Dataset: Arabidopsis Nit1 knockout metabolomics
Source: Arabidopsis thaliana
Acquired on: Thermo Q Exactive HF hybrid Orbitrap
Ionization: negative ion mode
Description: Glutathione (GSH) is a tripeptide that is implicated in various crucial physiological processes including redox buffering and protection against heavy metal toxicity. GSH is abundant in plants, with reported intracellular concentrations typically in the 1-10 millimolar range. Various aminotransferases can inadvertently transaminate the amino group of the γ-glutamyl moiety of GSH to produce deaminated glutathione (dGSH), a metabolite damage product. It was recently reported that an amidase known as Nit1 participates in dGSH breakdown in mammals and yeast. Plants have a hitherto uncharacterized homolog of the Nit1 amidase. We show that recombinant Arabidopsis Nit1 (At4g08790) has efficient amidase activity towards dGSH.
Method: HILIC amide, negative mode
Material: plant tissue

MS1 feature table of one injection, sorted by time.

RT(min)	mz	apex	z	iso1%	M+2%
1.29	236.005	2.5e6	1	8	-
1.29	197.807	2.2e6	1	4	44
1.29	195.810	1.7e6	1	3	-
1.29	210.983	1.5e6	-	-	-
1.29	791.497	1.3e6	1	47	17
1.29	115.920	1.0e6	-	-	-
1.29	215.129	9.6e5	-	-	-
1.29	173.008	8.9e5	-	-	-
1.29	99.008	8.0e5	-	-	-
1.29	178.000	7.6e5	-	-	-
1.29	111.008	5.7e5	-	-	-
1.29	85.028	3.6e5	-	-	-
1.29	124.039	3.5e5	-	-	-
1.29	781.468	3.1e5	-	-	-
1.29	333.851	2.9e5	-	-	-
1.30	229.035	4.5e5	-	-	-
1.30	180.015	1.3e6	-	-	-
1.30	154.998	7.5e5	-	-	-
1.30	282.066	7.4e5	-	-	-
1.30	185.009	6.6e5	1	7	-
1.30	255.822	5.4e5	-	-	-
1.30	179.038	3.6e5	-	-	-
1.30	171.066	3.3e5	-	-	-
1.31	224.953	1.9e6	-	-	-
1.31	277.075	7.9e5	1	14	-
1.31	209.990	7.0e5	-	-	-
1.31	236.096	6.1e5	-	-	-
1.31	157.050	5.9e5	-	-	-
1.31	257.819	5.0e5	-	-	-
1.31	187.860	3.2e5	-	-	-
1.32	128.982	2.7e6	1	5	-
1.32	201.113	1.1e6	-	-	-
1.32	93.033	8.3e5	-	-	-
1.32	252.901	5.9e5	-	-	-
1.32	181.014	3.1e5	-	-	-
1.32	131.070	3.0e5	-	-	-
1.33	126.952	3.0e6	-	-	-
1.33	225.113	2.5e6	1	13	-
1.33	165.999	5.4e5	-	-	-
1.33	508.996	4.9e5	1	20	-
1.33	152.034	3.2e5	-	-	-
1.33	242.976	2.7e5	-	-	-
1.33	321.062	2.7e5	-	-	-
1.34	417.060	4.1e6	1	19	31
1.34	381.083	3.4e6	1	18	-
1.34	427.089	3.1e6	1	19	-
1.34	444.079	2.3e6	1	19	-
1.34	495.076	1.2e6	-	-	-
1.34	193.014	5.8e5	-	-	-
1.34	198.113	5.7e5	-	-	-
1.34	179.034	3.4e5	-	-	-
1.34	281.067	3.3e5	-	-	-
1.34	433.151	3.0e5	-	-	-
1.34	397.089	4.4e6	1	18	-
1.34	448.087	2.2e6	-	-	-
1.34	462.006	4.6e5	-	-	-
1.35	214.145	2.7e6	-	-	-
1.35	138.055	2.3e6	-	-	-
1.35	372.067	2.3e6	-	-	-
1.35	182.045	5.6e5	-	-	-
1.35	181.991	4.9e5	-	-	-
1.35	155.034	4.0e5	-	-	-
1.35	234.077	3.8e5	-	-	-
1.35	216.066	3.7e5	-	-	-
1.35	125.035	3.5e5	-	-	-
1.35	275.169	3.1e5	-	-	-
1.35	320.078	2.8e5	-	-	-
1.35	289.020	2.8e5	-	-	-
1.35	96.959	2.8e5	-	-	-
1.35	291.091	2.7e5	-	-	-
1.36	285.019	4.1e6	1	12	-
1.36	84.950	3.4e6	-	-	-
1.36	279.091	2.9e6	1	14	-
1.36	178.017	2.0e6	-	-	-
1.36	177.040	1.9e6	-	-	-
1.36	173.081	1.7e6	-	-	-
1.36	129.018	1.5e6	-	-	-
1.36	285.979	1.4e6	-	-	-
1.36	115.075	1.2e6	-	-	-
1.36	159.065	9.2e5	-	-	-
1.36	190.054	8.2e5	-	-	-
1.36	295.122	6.6e5	-	-	-
1.36	154.998	4.9e5	-	-	-
1.36	166.050	4.9e5	-	-	-
1.36	250.058	4.8e5	-	-	-
1.36	265.999	4.2e5	-	-	-
1.36	241.108	4.0e5	-	-	-
1.36	112.998	3.9e5	-	-	-
1.36	449.146	3.8e5	-	-	-
1.36	99.925	3.6e5	-	-	-
1.36	227.129	3.5e5	-	-	-
1.36	156.029	3.1e5	-	-	-
1.36	241.144	2.9e5	-	-	-
1.36	277.075	2.9e5	-	-	-
1.36	125.023	2.9e5	-	-	-
1.36	225.019	2.7e5	-	-	-
1.36	401.125	2.7e5	-	-	-
1.36	304.083	4.2e6	1	15	-
1.36	173.008	4.0e6	1	7	-
1.36	433.057	3.8e6	-	-	-
1.36	200.020	3.5e6	-	-	-
1.36	187.024	2.8e6	1	6	-
1.36	207.012	2.7e6	-	-	-
1.36	389.125	2.3e6	1	22	-
1.36	210.008	2.0e6	-	-	-
1.36	117.018	2.0e6	-	-	-
1.36	99.008	1.6e6	-	-	-
1.36	237.994	1.4e6	-	-	-
1.36	314.013	1.4e6	-	-	-
1.36	116.049	1.3e6	-	-	-
1.36	199.007	1.2e6	-	-	-
1.36	240.019	1.1e6	-	-	-
1.36	419.042	1.1e6	-	-	-
1.36	297.138	1.1e6	-	-	-
1.36	419.135	1.1e6	1	22	-
1.36	72.992	1.0e6	-	-	-
1.36	342.057	1.0e6	-	-	-
1.36	281.107	1.0e6	-	-	-
1.36	388.045	9.7e5	-	-	-
1.36	313.057	8.8e5	-	-	-
1.36	157.013	7.4e5	-	-	-
1.36	145.013	7.3e5	-	-	-
1.36	128.009	5.8e5	-	-	-
1.36	111.008	5.4e5	-	-	-
1.36	153.066	5.2e5	-	-	-
1.36	294.138	4.9e5	-	-	-
1.36	309.965	4.5e5	-	-	-
1.36	253.047	4.1e5	-	-	-
1.36	84.008	3.8e5	-	-	-
1.36	261.980	3.7e5	-	-	-
1.36	251.060	3.1e5	-	-	-
1.37	367.079	3.7e6	1	14	-
1.37	340.060	2.9e6	-	-	-
1.37	288.999	2.0e6	-	-	-
1.37	263.090	2.0e6	1	12	-
1.37	95.024	1.0e6	-	-	-
1.37	383.099	7.3e5	-	-	-
1.37	172.097	6.9e5	-	-	-
1.37	373.021	5.5e5	-	-	-
1.37	281.140	3.2e5	-	-	-
1.38	274.984	1.8e6	-	-	-
1.38	207.051	1.7e6	1	8	-
1.38	144.029	6.8e5	-	-	-
1.38	143.034	4.3e5	-	-	-
1.38	251.041	4.1e5	-	-	-
1.38	197.022	3.3e5	-	-	-
1.39	128.982	2.9e6	-	-	-
1.39	245.030	1.4e6	1	7	-
1.39	403.046	1.1e6	1	17	-
1.39	257.067	7.1e5	-	-	-
1.39	308.026	6.8e5	1	10	-
1.39	281.043	6.0e5	-	-	-
1.39	445.114	4.5e5	-	-	-
1.39	204.051	4.2e5	-	-	-
1.39	190.062	2.8e5	-	-	-
1.39	91.002	1.9e6	-	-	-
1.39	308.063	1.1e6	-	-	-
1.39	745.504	7.7e5	1	38	29
1.40	741.473	2.3e6	1	43	-
1.40	743.488	1.7e6	1	43	-
1.40	161.045	6.5e5	-	-	-
1.40	65.686	4.2e5	-	-	-
1.40	654.169	3.7e5	1	34	-
1.40	749.535	3.0e5	1	42	13
1.41	231.932	1.1e6	-	-	-
1.41	112.984	1.0e6	-	-	-
1.41	281.007	3.1e5	-	-	-
1.41	187.941	3.1e5	-	-	-
1.42	101.023	2.0e6	1	5	-
1.42	111.008	1.2e6	1	6	-
1.42	132.867	9.8e5	-	-	-
1.42	73.028	8.4e5	-	-	-
1.42	418.100	5.6e5	1	17	-
1.42	295.082	3.2e5	1	15	-
1.42	401.109	3.0e5	1	20	-
1.43	254.982	3.3e6	1	6	5
1.43	320.063	1.2e6	1	15	-
1.43	293.044	1.1e6	-	-	-
1.43	415.049	7.7e5	1	14	8
1.43	352.053	7.3e5	1	14	8
1.43	719.489	5.8e5	1	39	17
1.43	126.904	5.1e5	-	-	-
1.43	388.030	4.3e5	1	20	43
1.43	391.081	3.7e5	1	17	28
1.43	295.041	3.4e5	1	13	-
1.43	197.045	2.9e5	-	-	-
1.44	142.998	2.4e6	1	5	-
1.44	173.008	1.9e6	1	7	-
1.44	236.005	3.2e5	-	-	-
1.44	279.011	3.1e5	-	-	-
1.44	277.123	1.3e6	1	11	4
1.44	98.024	1.1e6	-	-	-
1.44	340.119	8.1e5	1	14	5
1.44	165.022	6.8e5	1	5	-
1.44	313.100	6.7e5	1	12	34
1.44	251.992	3.5e5	1	9	30
1.45	239.031	7.7e5	1	10	-
1.46	157.050	4.1e5	1	8	-
1.47	115.920	1.0e6	-	-	-
1.48	113.023	5.7e5	1	5	-
